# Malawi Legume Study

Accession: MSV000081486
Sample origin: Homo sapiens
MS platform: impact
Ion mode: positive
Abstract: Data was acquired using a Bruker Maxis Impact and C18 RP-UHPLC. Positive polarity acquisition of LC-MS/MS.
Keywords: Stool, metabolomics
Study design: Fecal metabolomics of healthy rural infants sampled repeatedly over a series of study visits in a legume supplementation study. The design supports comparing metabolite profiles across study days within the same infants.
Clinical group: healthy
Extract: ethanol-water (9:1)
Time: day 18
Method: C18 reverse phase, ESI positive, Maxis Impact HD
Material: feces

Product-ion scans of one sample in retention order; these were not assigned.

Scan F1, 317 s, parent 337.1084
strong (>30%): 337.1056
weak (<5%): 124.9918 137.0574 140.9865 159.1122 166.0826 171.1188 175.0732 194.0856 202.0848 239.8693 242.9120 258.9347 304.2191 313.8797 320.1740 331.1810 335.1237

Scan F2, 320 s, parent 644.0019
strong (>30%): 146.0972 207.0974 221.9714 297.2282 339.0531 346.0383 369.8105 526.9911 531.1422 555.6595 580.2742 581.0233 593.1104 606.4836 622.0359 641.0096 641.3042 641.6954

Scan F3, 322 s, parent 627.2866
strong (>30%): 624.0389 625.0415
medium (5-30%): 125.9964 180.9303 204.1017 205.0326 208.9689 232.9343 256.0989 283.0952 291.9419 421.3208 426.1526 449.0256 478.0016 540.0280 616.4008 623.0372

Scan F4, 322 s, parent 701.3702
strong (>30%): 644.0118 701.3726
medium (5-30%): 184.0743 189.1061 211.0191 282.1928 332.0571 359.1570 377.3035 409.0915 421.1443 532.2643 539.3178 544.6018 596.0076 605.1165 646.2659 658.2421

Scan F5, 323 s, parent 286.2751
strong (>30%): 286.2771
medium (5-30%): 95.0694 110.1033 111.1136 113.0584 133.0967 165.1657 193.0300 240.2616 245.1002 250.2195 254.2061 256.2614 257.2732 265.0035 268.2657 270.2825 284.1839

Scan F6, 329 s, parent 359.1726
strong (>30%): 359.1723
medium (5-30%): 97.0322 149.0108 156.0309 157.0756 165.0393 167.0271 228.0503 246.2289 278.1506 283.1701 289.1305 307.8921 310.9254 311.0740 337.2077 339.2180 357.2609

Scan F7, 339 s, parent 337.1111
strong (>30%): 135.0086 136.9247 149.1077 198.9344 245.9323 289.1554 304.1783 315.6917 335.2212 335.2968
medium (5-30%): 151.0452 158.8837 193.9163 215.0206 271.0838 305.1254 306.2300 335.1747

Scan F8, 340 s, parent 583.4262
strong (>30%): 311.1887 329.2003 347.2125 583.4265
medium (5-30%): 162.0545 208.0631 223.1022 293.1763 312.1953 329.1363 330.2065 331.2040 347.1409 348.2104
weak (<5%): 89.0640 142.9456 219.2145 228.9963

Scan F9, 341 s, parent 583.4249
strong (>30%): 311.1902 329.2045 347.2109 583.4268
medium (5-30%): 141.0752 164.9207 177.1125 208.0726 209.0612 293.1805 312.1700 312.1951 330.2023 348.2154 357.2889 487.0412 529.3510 544.0139

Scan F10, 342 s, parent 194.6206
strong (>30%): 98.9896 114.9581 123.0131 123.1066 130.9650 135.0443 170.9822 177.0854

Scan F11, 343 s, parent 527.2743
strong (>30%): 142.9391
medium (5-30%): 106.0410 128.9836 129.0517 154.9449 155.0095 160.9490 255.2182 269.9686 341.3055 353.0417 354.9139 407.3288 412.9345 437.1048 443.0235 460.2399 474.9085

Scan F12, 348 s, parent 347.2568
strong (>30%): 347.2549
medium (5-30%): 77.0048 80.9521 141.0824 215.1687 227.1928 240.9865 247.1478 265.0447 281.2708 285.1440 326.1943 329.2272 332.3052 333.1856 338.0869 345.1122 345.1900

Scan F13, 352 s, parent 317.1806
strong (>30%): 184.0515
medium (5-30%): 135.0316 147.0305 156.0357 185.0458 280.2943 295.6807 298.3119 315.0804 317.1789
weak (<5%): 92.0433 111.1217 112.0261 118.0499 160.0867 175.0298 268.3084 280.1768

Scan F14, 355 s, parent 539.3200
strong (>30%): 242.2827 539.3196
medium (5-30%): 136.9321 192.9604 229.1063 287.1367 325.2763 337.2842 357.1930 385.1001 410.2162 476.8629 477.5066 504.7361 507.5484 510.2444 537.2538 537.3549

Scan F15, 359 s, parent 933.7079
strong (>30%): 337.2056 355.2160 635.4564 636.4611
medium (5-30%): 261.1014 319.1927 338.2101 343.2234 356.2197 373.2260 637.4653
weak (<5%): 243.0919 262.1064 320.1965 357.2209 374.2333 631.4249 639.4614

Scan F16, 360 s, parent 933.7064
strong (>30%): 337.2074 355.2160 635.4526 636.4550
medium (5-30%): 261.0953 314.3056 319.2012 338.2128 356.2212 373.2308
weak (<5%): 283.2440 337.1499 338.3691 341.2133 357.0946 369.1933 370.8184 457.2184

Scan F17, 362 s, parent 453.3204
strong (>30%): 313.2745 436.2892
medium (5-30%): 83.0819 123.1171 140.0679 239.2251 312.2325 313.0318 314.2755 331.2139 343.9549 349.9393 366.2529 393.2391 409.4849 450.2957 450.3283 450.3772

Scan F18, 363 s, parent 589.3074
strong (>30%): 301.1567 302.1593 303.1694 589.3029
medium (5-30%): 111.0450 180.1040 273.1627 287.0395 289.1326 299.1409 343.1663 403.1673 466.2318 467.2357 507.2591 516.2828 516.3209 538.5824

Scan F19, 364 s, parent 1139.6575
strong (>30%): 283.1920 301.2043
medium (5-30%): 83.0481 111.0419 155.1445 239.0996 255.2355 257.1011 284.1967 293.1230 301.1705 302.2031 365.2730 383.2772 529.3404 829.5308 847.5522 1005.8446

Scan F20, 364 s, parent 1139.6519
strong (>30%): 283.1925 301.2033
medium (5-30%): 111.0451 129.0546 137.1296 155.1390 239.0952 284.1954 285.1918 293.1193 302.2034 365.2780 411.2276 447.2582 449.2879 665.4678 1052.5594 1121.6453

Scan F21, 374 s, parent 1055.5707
strong (>30%): 213.1119 231.1189
medium (5-30%): 112.0479 164.0711 177.0613 207.1110 214.1162 232.1268 243.0778 341.1569 401.2959 405.6647 517.2469 652.2948 748.4460 1037.5872 1051.5640 1052.5897

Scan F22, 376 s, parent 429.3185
strong (>30%): 429.3232
medium (5-30%): 110.9765 115.0395 133.1058 141.0349 203.0237 228.9537 260.9364 270.1539 281.9098 286.1328 303.1808 314.0212 331.0540 379.1428 413.2981 426.3610 427.1632

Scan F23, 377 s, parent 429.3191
strong (>30%): 429.3190
medium (5-30%): 115.0395 203.1074 303.1898 321.2060 322.2202 329.0523 344.1880 382.2263 387.2153 394.9089 405.1899 409.9612 413.3059 427.3534 427.4086
weak (<5%): 358.2264 376.1352

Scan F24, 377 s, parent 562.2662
strong (>30%): 562.2661
medium (5-30%): 87.0553 123.0080 129.0719 241.0825 272.0877 303.1904 311.1638 320.2455 325.1972 329.2005 465.4523 476.1789 489.2892 489.7478 517.1278 521.4764 523.5886

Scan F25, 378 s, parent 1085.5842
strong (>30%): 213.1119 214.1200 231.1218
medium (5-30%): 129.0532 147.0658 231.0940 372.4257 377.1877 378.1808 385.2696 393.1877 401.2874 427.3058 483.3174 523.2327 539.2303 595.4003 1084.0004

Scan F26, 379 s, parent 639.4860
strong (>30%): 339.2203 357.2318 375.2415 639.4888
medium (5-30%): 321.2110 340.2249 358.2338 376.2461
weak (<5%): 322.1909 322.2142 337.1114 338.1114 338.9495 341.2282 357.1547 359.2266 377.2623 380.2426

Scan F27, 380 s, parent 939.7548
strong (>30%): 339.2216 357.2319 639.4881 640.4913
medium (5-30%): 321.2112 340.2252 345.2381 358.2359 375.2426 641.4932
weak (<5%): 322.2146 359.2378 376.2469 642.4940 643.4789 645.5046

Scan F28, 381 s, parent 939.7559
strong (>30%): 339.2217 357.2321 639.4881 640.4916
medium (5-30%): 321.2111 340.2243 345.2386 358.2346 375.2431 641.4937
weak (<5%): 322.2132 341.2257 359.2353 376.2466 642.4982 643.4832

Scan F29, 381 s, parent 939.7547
strong (>30%): 339.2212 357.2321 639.4886 640.4912
medium (5-30%): 321.2116 340.2257 345.2385 358.2355 375.2427 641.4928
weak (<5%): 322.2145 341.2224 359.2391 376.2464 642.4969 643.4792 645.5079

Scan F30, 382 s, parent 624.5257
strong (>30%): 323.2564 622.0289
medium (5-30%): 324.2605
weak (<5%): 245.9388 247.9319 274.9320 287.9482 325.2630 331.9535 393.9727 413.9799 475.9960 477.9904 540.0056 558.0171

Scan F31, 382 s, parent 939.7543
strong (>30%): 339.2215 357.2320 639.4880 640.4914
medium (5-30%): 321.2131 340.2255 345.2374 358.2357 375.2419 641.4893
weak (<5%): 322.2104 341.2283 359.2350 361.2246 376.2459 642.4823 643.4843

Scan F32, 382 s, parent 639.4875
strong (>30%): 339.2211 357.2313 375.2439 639.4873
medium (5-30%): 321.2108 340.2253 357.1847 358.2347 376.2405
weak (<5%): 322.2104 337.1030 338.9707 340.1378 341.2275 344.2124 345.2186 361.2159 409.3018

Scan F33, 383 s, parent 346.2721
strong (>30%): 346.2697
medium (5-30%): 76.0390 293.2098 326.2830
weak (<5%): 81.0678 97.0988 123.0091 199.0844 203.1764 233.2258 251.2265 253.0190 285.1138 306.1277 307.7432 312.0278 315.2321 327.2637

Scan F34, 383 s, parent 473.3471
strong (>30%): 473.3448
medium (5-30%): 165.0938 217.1317 286.1761 339.2211 357.2336 397.1761 415.2028 471.2865
weak (<5%): 199.1743 265.2561 267.1651 321.7480 344.2818 358.2448 359.2284 407.1096 435.1853

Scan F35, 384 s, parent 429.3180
strong (>30%): 429.3227
medium (5-30%): 258.1740 262.1432 305.0768 321.2138 333.0911 339.2213 340.2180 343.1906 349.7072 355.1765 357.2390 358.2319 375.2404 376.2376 411.3150 427.2043 427.3587

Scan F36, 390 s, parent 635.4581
strong (>30%): 355.2148 373.2275 635.4582
medium (5-30%): 264.2657 321.2362 337.1051 337.2098 356.2203 374.2291
weak (<5%): 199.1035 217.0772 221.1245 324.2755 338.2442 462.8262 483.7912 492.8518 633.4417

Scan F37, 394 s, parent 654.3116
strong (>30%): 654.3057
medium (5-30%): 117.0178 124.0766 149.0663 248.8896 281.1726 311.1918 329.1958 337.1185 347.2119 351.2593 355.2183 436.4334 572.1630 608.5614 621.0917 633.2197 651.2092

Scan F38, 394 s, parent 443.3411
strong (>30%): 81.0688 88.0452 123.0494 162.1353 165.0911 179.1586 225.0818 263.9807 331.2114 340.3657 366.1215 393.2229 399.2532 400.0787 413.7084 419.8011 441.2472 441.3228

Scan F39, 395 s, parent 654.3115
strong (>30%): 283.2643 654.3110
medium (5-30%): 89.0608 133.0836 140.0725 168.1026 221.1424 239.2331 263.0882 265.1582 306.9341 329.1995 395.2872 435.1855 457.2426 504.2496 567.2800 636.4019

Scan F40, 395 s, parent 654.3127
strong (>30%): 654.3144
medium (5-30%): 89.0581 102.0676 124.0704 131.0495 132.0551 133.0884 177.1172 283.2648 311.1900 329.2020 335.1907 337.0934 337.1927 400.8416 643.8180 651.5211 652.2146

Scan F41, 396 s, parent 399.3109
strong (>30%): 399.3100
medium (5-30%): 149.1314 194.1992 197.0723 222.0007 245.0059 277.2267 287.2372 309.8734 317.1993 339.2657 347.1532 357.1964 366.9904 377.0043 377.3954 378.0020 397.2968

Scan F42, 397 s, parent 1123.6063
strong (>30%): 131.0500 213.1106 231.1247 347.1534
medium (5-30%): 199.1018 219.2016 259.0938 260.0932 341.3145 345.1376 348.1581 349.1487 383.2806 457.1832 577.2515 578.2706 655.3680 1107.6157

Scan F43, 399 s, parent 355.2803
strong (>30%): 355.2840
medium (5-30%): 82.9439 96.0634 109.1034 125.1352 131.0839 149.0968 150.1420 191.1867 199.0976 221.2276 245.8604 263.2350 337.0304 338.3349 339.1832 353.2590 353.7284

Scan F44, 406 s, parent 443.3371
strong (>30%): 443.3373
medium (5-30%): 377.2612
weak (<5%): 121.1028 153.0915 164.9909 184.9519 187.1235 247.2414 308.2006 316.2400 381.2936 398.3212 409.2046 410.2509 414.2558 421.1114 424.8225 441.4043

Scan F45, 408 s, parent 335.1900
strong (>30%): 79.0535 125.0201 151.0985 163.1037 185.9975 188.9236 189.0051 215.1335 240.0388 273.1875 290.0049 307.1826 314.8013 317.2905 331.0716 333.1662 333.1929 333.3295

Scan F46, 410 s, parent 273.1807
strong (>30%): 273.1811
medium (5-30%): 89.0528 108.0893 176.9846 230.2231 231.2125 248.2311 249.2433 257.2620
weak (<5%): 133.1063 145.1225 213.2207 221.0998 230.1196 232.2326 248.1837 254.2407 271.3018

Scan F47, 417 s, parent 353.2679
strong (>30%): 353.2674
medium (5-30%): 77.0042 82.9452 99.0806 131.0072 131.0872 184.0723 184.0949 211.1676 222.1458 237.1372 244.1707 294.2896 331.2158 331.3065 351.2349 351.2755 351.3177

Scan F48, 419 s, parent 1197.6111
strong (>30%): 131.0494 259.0986 277.1091 1197.6041
medium (5-30%): 111.0421 123.1152 213.1150 214.1158 231.1206 260.1029 279.0962 385.1475 489.2244 515.1905 567.2375 802.2630 1195.3649 1195.5355

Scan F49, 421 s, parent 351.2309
strong (>30%): 351.2300
medium (5-30%): 75.0223 81.0660 131.0885 146.0897 157.0705 165.0373 168.9805 184.0535 184.0746 202.1483 240.2265 292.1712 306.9709 311.1915 315.2779 332.2178 349.1902

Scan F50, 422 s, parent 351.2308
strong (>30%): 351.2319
medium (5-30%): 107.0528 149.0053 173.1388 184.0714 201.0975 235.2449 331.2161 331.3084 349.2101
weak (<5%): 79.0529 109.1042 112.0279 126.0063 203.0256 247.1505 334.1346 349.3628

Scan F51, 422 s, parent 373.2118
strong (>30%): 373.2106
medium (5-30%): 79.8709 183.0305 191.1211 208.9986 240.1593 286.1055 308.9894 311.1861 313.1395 331.2187 335.1863 350.2623 351.2694 354.3059 358.0035 359.7610 371.2777

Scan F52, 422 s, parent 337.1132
strong (>30%): 95.0853 97.1026 107.0860 109.1037 121.0916 128.1084 148.0924 171.0121 196.0797 208.0286 214.0539 305.2085 315.1956 315.7129 329.7239 335.2281 335.2521 335.2995

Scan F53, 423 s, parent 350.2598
strong (>30%): 109.0996 331.2174 350.2606
medium (5-30%): 100.9924 104.1066 121.0351 149.0101 167.0232 231.1221 231.1454 232.9832 270.2610 303.2217 307.7000 309.1181 309.1488 313.2052 313.2689

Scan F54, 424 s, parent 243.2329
strong (>30%): 243.2343
medium (5-30%): 95.0845 98.0590 101.0615 103.0754 109.0977 149.1369 205.1939 223.2031
weak (<5%): 85.1009 89.0584 117.0929 138.1384 145.0746 171.1352 174.1530 212.1952 224.2037

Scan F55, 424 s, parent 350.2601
strong (>30%): 149.0174 313.2764 341.3237 350.2568
medium (5-30%): 95.0882 112.0313 124.9934 162.9689 167.0234 185.0928 225.0581 231.1442 240.2397 248.0521 258.2486 313.2131 315.2791 331.2950

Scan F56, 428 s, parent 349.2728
strong (>30%): 349.2740
medium (5-30%): 95.0819 302.1052 347.3369
weak (<5%): 184.0739 220.9400 292.1974 331.2268

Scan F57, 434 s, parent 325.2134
strong (>30%): 84.0775 85.9460 95.0863 98.0911 107.0854 121.0987 124.0912 162.1414 171.0773 175.1131 259.0855 267.1991 273.1216 283.2682 289.2605 299.1528 323.1726 323.2546

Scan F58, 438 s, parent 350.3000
strong (>30%): 350.2994
medium (5-30%): 85.0586 95.0876 97.1011 151.1038 161.0096 186.2073 251.0724 264.2709 310.1969 326.2000 348.2538

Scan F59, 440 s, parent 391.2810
strong (>30%): 391.2838
medium (5-30%): 89.0584 90.9755 112.0852 122.0306 134.1070 149.1327 179.0693 262.2144 303.2244 304.2357 325.2022 326.3421 345.2004 365.3437 373.3150 374.3627
weak (<5%): 305.2923

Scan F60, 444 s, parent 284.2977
strong (>30%): 284.2964
medium (5-30%): 85.0267 85.0971 167.1455 171.1442 191.1607 225.1912 251.1087
weak (<5%): 80.9479 109.0990 135.1144 282.2462
